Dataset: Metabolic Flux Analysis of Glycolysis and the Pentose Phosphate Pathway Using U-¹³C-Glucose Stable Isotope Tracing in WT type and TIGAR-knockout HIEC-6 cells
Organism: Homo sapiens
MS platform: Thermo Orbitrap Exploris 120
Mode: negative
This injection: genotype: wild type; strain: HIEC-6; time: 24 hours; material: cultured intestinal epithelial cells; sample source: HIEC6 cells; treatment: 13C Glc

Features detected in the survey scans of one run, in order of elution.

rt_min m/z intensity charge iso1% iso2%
3.36 195.811 9.8e5 - - -
3.36 155.866 9.3e5 - - -
3.36 138.890 6.4e5 - - -
3.36 174.829 6.1e5 - - -
3.36 176.826 2.3e5 - - -
3.37 194.906 1.8e6 - - -
3.37 170.829 1.6e6 1 8 88
3.37 225.066 1.5e6 - - -
3.37 291.066 1.4e6 - - -
3.37 285.045 1.3e6 - - -
3.37 130.889 1.3e6 - - -
3.37 271.093 1.2e6 1 10 -
3.37 198.954 1.2e6 - - -
3.37 302.052 7.5e5 - - -
3.37 89.024 7.3e5 - - -
3.37 180.860 5.9e5 - - -
3.37 216.854 5.6e5 - - -
3.37 144.870 5.5e5 - - -
3.37 146.867 5.3e5 - - -
3.37 178.859 4.9e5 - - -
3.37 238.913 4.3e5 - - -
3.37 273.055 3.7e5 - - -
3.37 96.922 3.2e5 - - -
3.37 268.801 3.0e5 - - -
3.37 182.862 2.8e5 - - -
3.37 320.062 2.6e5 - - -
3.37 128.871 2.6e5 - - -
3.37 148.864 2.5e5 - - -
3.37 283.030 2.4e5 - - -
3.37 179.860 2.4e5 - - -
3.37 177.860 2.3e5 - - -
3.37 132.030 2.3e5 - - -
3.37 192.034 2.1e5 - - -
3.37 223.050 2.0e6 - - -
3.37 203.087 1.7e6 - - -
3.37 128.892 1.0e6 - - -
3.37 201.071 8.6e5 1 19 -
3.37 174.861 2.9e5 - - -
3.37 836.675 2.8e5 - - -
3.37 166.984 2.1e5 - - -
